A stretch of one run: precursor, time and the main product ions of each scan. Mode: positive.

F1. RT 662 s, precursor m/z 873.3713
158.964 191
165.092 90
171.008 100
226.951 388
362.931 134
430.919 156
438.500 188
439.501 115
441.296 999
442.300 185
455.309 748
456.313 181
498.899 119
498.955 93
522.581 119
566.890 103
702.848 98
703.857 98

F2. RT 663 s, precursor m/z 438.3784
181.121 721
214.251 910
215.255 354
243.285 948
252.880 556
282.896 506
300.974 531
309.868 468
318.184 683
322.851 468
345.381 493
352.116 544
369.294 481
371.163 999
395.328 721
417.449 594
422.420 544
435.302 506

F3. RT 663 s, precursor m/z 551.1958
130.157 434
142.946 518
171.065 396
230.117 480
237.144 434
240.267 462
413.255 424
415.004 424
425.157 405
465.243 396
469.903 462
474.469 396
481.257 999
503.245 754
519.328 443
520.363 500
548.335 660
549.334 820

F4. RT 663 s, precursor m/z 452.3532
131.118 999
171.002 701
200.195 824
207.096 736
228.244 684
239.162 754
256.294 631
257.270 806
264.927 806
298.318 719
315.150 701
329.172 648
366.165 666
381.304 824
413.267 613
437.141 771
449.201 684
450.243 912

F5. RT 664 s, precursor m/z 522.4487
158.963 285
216.919 252
270.317 605
271.319 233
272.328 308
320.859 484
455.314 999
456.318 447
464.526 244
480.510 199
485.299 330
485.805 237
503.325 218
519.363 229
519.579 289
520.334 300
520.475 376
520.585 883

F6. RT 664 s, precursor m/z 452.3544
159.982 749
228.233 437
257.267 952
301.147 718
315.149 547
342.771 703
364.833 999
381.305 734
382.307 703
413.073 640
449.191 734
449.334 578

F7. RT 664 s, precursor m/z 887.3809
132.993 73
174.942 98
226.951 507
265.970 73
289.922 87
296.126 97
326.214 78
375.910 79
401.928 79
430.918 82
439.497 146
455.314 999
456.313 264
456.386 81
468.497 82
660.336 130
684.961 81
722.507 95

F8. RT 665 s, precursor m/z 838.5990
158.968 235
189.054 92
226.953 999
265.960 113
362.929 203
405.248 94
430.913 270
456.324 94
498.901 256
566.886 376
567.898 140
621.321 89
634.875 191
702.863 372
770.855 148
771.491 108
835.555 118
836.565 95

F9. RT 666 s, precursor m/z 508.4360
96.876 504
103.929 454
129.988 555
202.016 454
210.118 525
243.125 454
306.898 495
353.238 555
363.182 474
381.188 454
422.343 515
437.240 575
441.298 999
442.302 636
475.329 504
505.803 565
506.475 615
506.565 837

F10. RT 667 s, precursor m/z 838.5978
158.967 188
226.953 999
294.928 101
348.236 80
362.933 95
366.033 76
430.914 158
498.896 139
566.886 169
567.895 165
634.883 210
657.905 80
702.864 321
770.847 95
771.487 140
835.550 87
835.681 101
836.553 112

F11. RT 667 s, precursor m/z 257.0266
178.084 734
185.891 775
216.782 713
239.154 856
240.155 734
240.269 571
255.113 754
255.189 999
255.213 877

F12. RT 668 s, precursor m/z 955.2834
120.089 89
226.952 396
243.942 87
265.969 133
430.909 129
453.153 113
456.315 138
509.234 89
515.731 115
522.595 999
523.597 394
632.223 97
687.408 89
713.023 105
713.292 251
714.287 186
804.841 91
912.204 89

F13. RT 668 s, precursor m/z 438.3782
149.020 216
197.977 216
214.250 457
244.140 201
284.299 221
300.963 206
393.242 236
395.301 206
403.351 206
405.404 492
406.216 276
406.412 211
407.237 266
422.433 999
423.447 206
434.072 211
435.269 256
435.335 211

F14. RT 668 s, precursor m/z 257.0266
120.987 707
144.143 661
187.065 999
197.104 553
255.136 645

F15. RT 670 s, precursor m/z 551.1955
119.085 622
143.105 510
188.108 540
298.315 489
413.259 489
464.528 602
481.253 693
481.283 846
482.267 571
492.547 622
521.340 591
538.682 540
543.385 510
548.466 999
548.528 551
548.864 520
549.326 673
549.473 846

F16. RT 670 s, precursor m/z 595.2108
158.972 260
184.888 397
217.119 235
226.951 999
252.872 250
258.136 274
310.316 255
321.876 284
337.270 250
362.929 289
388.852 377
430.908 260
444.890 235
460.887 284
464.530 377
525.282 534
526.292 446
593.421 245

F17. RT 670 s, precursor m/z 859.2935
172.887 198
181.955 177
226.949 916
243.941 170
294.946 187
320.861 260
370.875 170
430.908 284
438.504 999
439.506 187
441.296 371
442.307 246
566.886 187
651.847 180
703.904 205
721.491 243
728.812 184
814.927 173

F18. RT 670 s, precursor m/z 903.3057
162.913 115
177.096 83
200.951 83
226.950 999
253.064 84
265.966 81
293.979 81
294.942 90
359.878 86
362.926 352
430.909 122
498.902 160
566.887 239
593.257 84
634.864 307
702.870 93
770.849 171
883.517 86

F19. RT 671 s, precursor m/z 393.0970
149.025 289
158.964 519
191.096 388
226.950 999
235.111 296
255.057 269
306.897 276
307.089 243
362.185 368
390.189 322
390.229 296
390.264 263
391.192 210

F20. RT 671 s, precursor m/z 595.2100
153.130 429
158.962 344
184.889 898
222.219 382
226.949 999
243.134 437
285.127 382
320.860 539
331.178 414
362.930 882
375.197 429
388.847 351
422.883 414
456.830 382
470.262 406
525.286 640
560.531 414
593.330 398

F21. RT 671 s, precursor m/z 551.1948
156.082 229
158.966 173
215.071 160
264.260 141
298.356 179
308.259 148
464.522 144
481.254 484
482.268 270
494.458 141
503.304 141
547.872 148
548.397 157
548.467 999
548.860 148
549.322 207
549.472 427
549.565 144

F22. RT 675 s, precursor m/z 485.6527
232.124 296
243.944 273
287.150 284
319.145 493
336.248 331
359.136 319
418.255 308
441.301 871
442.300 999
474.290 343
482.261 644
482.532 464
482.563 377
482.817 302
483.260 435
483.362 313
483.529 372
483.771 284

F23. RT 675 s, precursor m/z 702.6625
158.963 488
226.950 999
265.970 89
285.123 87
294.873 92
362.922 222
375.257 85
386.021 87
430.913 435
432.903 106
498.903 147
520.599 90
566.888 302
624.399 89
699.401 101
699.473 213
699.965 85
700.392 115

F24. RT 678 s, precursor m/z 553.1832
123.102 70
155.062 66
207.149 65
298.347 84
385.159 61
403.104 60
441.225 129
482.268 161
494.450 94
497.279 999
498.283 407
499.288 132
523.257 68
549.850 65
550.625 156
551.069 58
551.355 654
551.622 127

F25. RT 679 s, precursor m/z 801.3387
92.091 214
96.103 234
135.116 214
158.967 492
226.953 999
242.917 278
251.257 239
350.308 229
362.924 429
430.913 453
441.299 219
498.903 346
566.895 239
593.808 297
634.868 224
666.851 219
735.558 414
799.487 609

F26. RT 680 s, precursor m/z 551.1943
176.029 241
219.991 208
269.313 222
287.145 208
355.190 260
371.882 246
416.755 227
419.042 213
481.259 999
481.304 227
482.266 294
497.283 445
518.342 222
548.358 289
548.462 331
548.602 360
548.846 213
549.591 256

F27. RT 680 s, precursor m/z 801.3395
132.987 159
135.008 201
158.965 191
184.887 169
207.003 156
226.952 999
243.948 165
362.931 311
430.911 350
457.834 156
498.900 331
566.895 230
568.909 162
634.873 172
718.546 175
797.540 175
799.401 185
799.485 311

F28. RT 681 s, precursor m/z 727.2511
134.991 320
206.994 327
226.948 884
253.883 320
265.958 339
525.827 500
592.858 410
599.272 359
685.444 999
686.450 429
723.510 871
724.507 666
724.597 391
725.432 333
725.500 410
725.544 435
725.587 500
725.641 378

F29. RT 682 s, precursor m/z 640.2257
107.075 516
122.103 527
127.037 626
169.080 549
241.112 637
261.171 560
265.963 944
272.211 560
283.260 999
311.278 527
319.237 549
338.926 516
370.981 527
439.180 527
569.312 735
569.455 845
570.331 823
570.450 615

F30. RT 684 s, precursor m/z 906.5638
158.965 166
226.952 999
227.957 130
265.963 245
294.935 157
329.169 115
362.930 200
363.941 112
389.852 119
430.913 339
498.896 256
605.902 186
634.868 305
702.865 132
770.852 460
838.833 184
903.569 541
904.575 204

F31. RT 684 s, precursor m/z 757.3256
120.987 183
122.100 211
158.966 277
221.976 269
226.954 999
265.963 234
267.265 176
311.229 176
337.110 203
361.080 176
401.942 179
430.923 203
488.866 183
555.079 226
557.934 199
754.591 238
755.456 854
755.593 277

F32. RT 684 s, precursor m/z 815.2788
158.971 264
167.013 442
200.957 476
226.952 999
241.041 253
242.923 258
243.948 321
339.174 258
366.924 275
376.795 264
382.986 287
419.286 258
430.917 465
507.331 281
667.069 270
779.544 321
810.326 298
812.561 275

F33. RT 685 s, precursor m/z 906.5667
158.963 152
226.952 999
227.784 98
243.944 104
265.965 96
294.940 127
362.927 244
430.914 365
441.297 106
500.903 123
504.963 98
566.889 350
634.876 365
702.863 219
770.851 377
838.815 146
903.563 294
904.565 398

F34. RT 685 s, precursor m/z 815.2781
90.051 244
158.966 544
175.960 239
209.040 295
226.953 999
227.208 225
265.964 272
300.230 263
345.112 220
362.921 295
402.912 216
406.961 216
410.223 216
427.855 267
430.930 244
456.841 239
520.462 244
747.501 253

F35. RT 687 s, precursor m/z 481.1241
142.062 233
175.037 287
226.949 263
243.951 239
249.119 239
273.095 341
283.319 245
413.256 311
438.317 233
441.298 999
441.350 287
442.306 784
464.977 281
478.398 317
479.283 604
479.340 245
479.403 257
479.522 233

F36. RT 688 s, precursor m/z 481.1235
107.971 184
158.992 173
183.206 192
221.155 173
245.111 173
253.273 170
276.936 162
277.132 162
349.195 203
399.133 177
411.219 217
413.277 181
441.295 999
442.221 214
442.298 299
477.406 166
478.650 192
479.248 162

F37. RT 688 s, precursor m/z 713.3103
78.035 237
173.099 265
200.959 213
226.949 601
238.221 223
243.935 237
265.961 331
320.870 336
401.953 260
430.910 218
522.837 218
579.935 227
608.484 237
642.502 227
709.609 223
710.617 265
711.208 227
711.431 999

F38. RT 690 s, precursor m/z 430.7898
127.144 45
149.020 55
158.964 134
184.887 65
226.951 999
227.956 102
229.894 55
238.774 54
252.877 50
282.317 45
294.937 65
309.192 48
311.282 48
362.188 67
362.926 93
397.722 61
416.258 121
429.251 50

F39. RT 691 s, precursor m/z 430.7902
104.993 63
129.986 50
133.085 44
157.095 49
158.964 220
165.090 64
184.886 43
226.952 999
227.955 50
240.235 43
259.039 49
295.982 55
312.290 59
318.895 44
361.110 49
362.916 48
416.260 48
428.279 93

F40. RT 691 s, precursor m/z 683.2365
107.969 376
129.997 306
155.071 270
158.965 435
200.108 259
209.184 270
226.950 999
235.242 247
243.938 253
265.982 264
439.212 282
481.554 300
488.783 282
546.252 317
613.331 306
627.347 264
663.470 312
679.442 259

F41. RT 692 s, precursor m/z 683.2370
158.964 322
226.950 588
229.080 328
283.228 308
283.268 472
294.939 322
301.223 370
307.274 322
310.320 342
311.225 342
327.892 301
362.920 363
401.939 328
507.312 349
583.901 335
613.344 999
649.949 370
679.541 370

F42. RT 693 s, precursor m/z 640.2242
163.065 522
173.018 579
200.116 500
226.954 999
243.957 840
244.056 875
245.161 613
283.291 500
301.102 545
311.301 806
362.922 886
444.261 522
569.310 806
570.974 511
571.298 522
574.298 591
637.350 636
637.530 999

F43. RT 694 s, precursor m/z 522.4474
184.886 600
205.110 226
218.920 235
252.876 240
270.318 721
275.239 231
320.862 432
340.972 255
414.198 235
435.192 231
455.308 476
456.309 231
491.298 264
503.325 379
519.292 240
519.555 356
519.832 250
520.581 999

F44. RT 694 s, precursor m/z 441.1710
132.984 53
189.016 62
197.045 51
214.245 50
232.090 61
242.284 61
315.154 50
357.142 57
419.244 57
435.208 69
435.324 51
437.220 58
438.232 176
438.361 50
438.500 999
439.244 111
439.341 77
439.505 508

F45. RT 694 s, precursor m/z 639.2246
130.995 491
133.083 364
158.963 720
162.992 373
200.127 551
225.022 364
226.950 779
229.966 415
251.184 466
283.263 390
295.260 398
300.960 364
325.069 390
334.312 398
430.910 457
569.314 999
618.623 364
637.461 390

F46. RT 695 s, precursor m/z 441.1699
101.888 55
129.986 61
213.071 81
234.995 54
253.141 90
282.318 65
315.156 54
315.255 56
327.212 74
352.823 58
371.163 59
374.068 54
409.284 69
434.259 54
438.239 387
438.501 999
439.238 80
439.507 422

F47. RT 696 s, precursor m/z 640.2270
186.124 297
200.959 272
226.947 278
234.995 556
265.964 999
270.983 316
283.264 398
284.263 303
311.296 322
432.941 272
437.946 291
504.933 360
511.900 297
529.026 272
569.313 417
637.384 474
638.403 303
638.611 322

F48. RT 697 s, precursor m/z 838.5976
158.963 97
178.990 60
226.950 999
227.952 105
285.003 63
340.128 63
362.925 171
401.936 86
430.916 271
498.900 67
566.891 350
634.881 155
635.890 90
702.862 344
770.855 114
771.491 80
772.490 70
835.587 62

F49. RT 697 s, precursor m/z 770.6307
108.078 144
129.988 102
158.965 371
197.999 102
226.950 999
227.952 166
253.144 102
261.093 112
362.925 277
430.914 457
431.919 120
498.900 373
499.908 142
566.886 215
634.877 235
702.861 138
760.172 118
767.518 112

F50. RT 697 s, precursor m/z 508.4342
127.035 442
243.121 624
256.256 452
268.301 490
270.312 653
274.801 471
287.147 797
340.984 432
404.267 461
437.240 461
438.233 634
441.296 826
441.761 595
442.303 797
469.323 999
489.806 538
506.579 845
506.757 442

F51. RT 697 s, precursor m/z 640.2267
197.978 543
243.935 824
266.985 394
282.321 464
283.261 999
284.804 421
287.157 394
311.292 473
336.928 403
504.931 412
507.133 464
566.864 403
568.390 421
569.315 999
571.319 438
592.648 447
606.375 464
637.302 438

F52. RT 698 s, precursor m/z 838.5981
158.965 174
226.951 999
228.956 62
294.935 149
362.927 318
401.922 68
430.910 326
439.170 65
498.905 99
533.043 63
537.917 65
566.887 388
605.899 136
634.881 122
698.863 58
702.860 486
770.846 109
771.485 142

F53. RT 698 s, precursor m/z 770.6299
129.985 60
158.962 145
226.952 999
227.958 70
310.983 62
362.927 203
377.084 58
430.914 162
431.919 90
469.936 85
498.900 182
499.887 88
504.917 60
566.883 211
567.884 65
634.885 100
704.877 68
767.749 65

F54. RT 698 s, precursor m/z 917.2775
158.967 458
226.953 820
338.342 345
362.926 547
400.975 363
494.566 981
503.245 921
537.240 999
538.250 500
565.237 505
605.269 386
675.318 381
813.518 357
831.534 434
857.517 369
899.516 434
901.525 404
915.590 369

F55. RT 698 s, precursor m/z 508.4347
141.167 422
184.890 394
186.091 458
226.960 587
230.102 376
251.727 486
259.109 403
270.310 999
271.154 477
306.942 394
371.165 871
375.192 422
441.295 761
442.301 431
463.321 394
469.327 926
506.344 541
506.407 385

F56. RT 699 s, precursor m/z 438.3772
141.162 628
171.071 614
184.890 514
208.118 599
233.974 657
237.019 642
252.871 543
253.121 599
270.326 657
315.103 628
375.270 557
392.339 585
395.234 571
401.327 899
419.302 543
435.288 999
436.190 557
436.244 543

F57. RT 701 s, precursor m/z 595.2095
163.112 408
173.076 375
176.076 458
184.886 358
199.099 500
226.953 999
258.041 392
294.941 400
296.332 358
362.926 599
457.851 674
492.553 533
506.583 408
525.283 866
526.294 483
529.301 416
593.358 599
593.647 425

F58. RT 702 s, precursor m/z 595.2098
111.043 356
158.963 538
216.932 335
226.951 908
258.956 335
320.874 363
362.926 531
401.937 370
456.832 370
458.950 398
465.531 342
513.023 384
517.839 419
525.294 999
538.599 349
547.270 587
553.468 342
593.316 412

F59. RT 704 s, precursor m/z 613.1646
139.085 402
165.134 315
226.951 804
282.320 308
283.272 516
284.818 362
321.866 342
356.102 342
404.904 335
441.293 315
447.907 362
449.247 315
578.364 328
610.441 409
610.668 348
610.766 389
611.365 657
611.428 999

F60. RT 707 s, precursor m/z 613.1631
226.952 222
241.099 273
287.019 265
299.076 239
326.978 226
355.070 811
357.066 312
371.107 354
406.950 333
477.426 325
535.630 226
549.378 260
576.887 243
610.182 999
611.183 521
611.346 469
611.585 307
611.653 248

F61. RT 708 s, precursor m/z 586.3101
226.954 999
242.929 302
247.201 317
248.053 323
257.098 288
265.106 373
267.962 309
270.971 317
365.077 394
498.263 366
516.517 338
541.273 359
545.532 317
548.227 323
582.892 317
583.335 654
583.467 345
584.367 331

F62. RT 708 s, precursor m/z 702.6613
139.038 86
158.967 253
226.952 808
227.949 123
228.954 90
264.938 93
272.089 92
362.923 491
392.316 88
401.287 156
430.913 999
431.913 128
479.226 86
498.901 143
499.917 105
566.887 238
660.409 99
699.497 149

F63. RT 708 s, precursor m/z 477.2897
149.025 913
177.118 706
226.965 706
270.319 879
273.141 948
300.992 810
335.107 792
336.263 775
339.174 879
349.203 844
391.165 723
441.294 827
448.075 982
455.949 706
459.289 982
474.306 810
474.835 999
475.299 723

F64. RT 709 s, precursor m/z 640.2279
128.958 788
158.966 576
215.101 588
216.923 517
227.955 564
265.964 811
272.158 564
284.261 999
303.144 541
364.918 729
485.231 752
489.026 564
498.898 764
569.308 882
571.484 541
575.542 529
621.366 529
638.542 776

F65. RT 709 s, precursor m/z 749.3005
146.982 205
197.969 194
226.953 532
243.075 251
244.178 232
283.225 672
362.928 255
467.262 999
468.262 581
469.309 201
495.290 448
523.320 559
683.437 372
684.431 209
745.399 274
745.841 429
746.419 205
746.846 840

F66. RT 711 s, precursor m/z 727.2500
107.973 505
187.057 505
200.946 580
226.951 655
227.956 505
286.039 537
320.869 709
339.300 527
383.817 494
522.848 516
594.518 505
657.359 602
685.437 999
686.442 602
724.521 816
725.284 548
725.436 634
725.679 537

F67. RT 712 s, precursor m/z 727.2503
109.103 347
226.952 999
230.085 368
256.263 375
320.877 340
347.168 361
362.936 333
459.833 395
468.314 354
537.940 347
641.349 381
657.351 347
658.373 354
685.432 506
686.441 388
723.430 388
724.526 381
725.444 673

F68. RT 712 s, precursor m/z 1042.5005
158.960 124
226.951 999
257.083 116
265.963 166
294.934 111
362.925 416
430.914 534
567.893 133
627.573 114
677.789 122
702.864 156
770.849 185
838.847 111
846.574 116
906.840 162
907.835 116
974.693 120
977.799 139

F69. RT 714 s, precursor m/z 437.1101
184.890 999
223.114 539
226.956 842
239.277 539
265.960 552
270.313 618
295.997 539
321.865 447
369.047 473
395.365 473
400.367 749
434.252 526
434.297 539
434.741 736
435.292 999

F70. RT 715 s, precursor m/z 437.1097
125.131 519
149.026 545
175.040 701
226.955 558
252.876 843
267.146 610
287.951 571
299.955 675
300.973 830
305.165 493
320.866 493
367.352 584
388.004 571
389.162 532
406.223 558
434.271 493
435.223 636
435.304 999

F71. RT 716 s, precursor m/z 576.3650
133.090 582
158.968 727
226.953 970
265.223 524
265.967 999
305.112 630
362.925 553
397.965 543
399.157 524
507.318 602
559.459 504
565.415 669
573.331 669
573.403 543
573.487 602
573.590 892
573.830 727
574.405 757

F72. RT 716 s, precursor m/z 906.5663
158.967 133
226.952 999
228.953 87
294.940 163
362.926 358
430.916 205
494.567 155
498.900 200
504.261 89
566.886 107
591.257 141
634.880 238
702.865 119
770.852 243
838.836 128
903.084 97
903.568 338
904.568 146

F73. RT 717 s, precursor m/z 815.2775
150.130 395
174.935 419
189.082 395
216.938 371
220.012 427
226.948 999
265.966 354
266.177 419
283.232 403
296.123 435
430.928 427
506.534 379
540.889 419
541.908 379
749.506 580
813.474 443
813.523 491
813.662 459

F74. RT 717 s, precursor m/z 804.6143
158.966 225
184.894 113
197.977 116
218.106 124
226.952 999
265.960 150
283.259 113
292.930 122
293.990 111
362.927 168
398.935 116
430.912 408
498.899 497
530.864 111
566.895 140
605.901 220
634.872 209
801.570 164

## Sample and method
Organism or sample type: Cyanobacteria
Instrument: maXis
Preparation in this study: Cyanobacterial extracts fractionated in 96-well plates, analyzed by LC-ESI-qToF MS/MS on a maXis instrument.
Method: LC-ESI-qToF MS/MS, maXis
Dataset: Cyanobacteria
Accession: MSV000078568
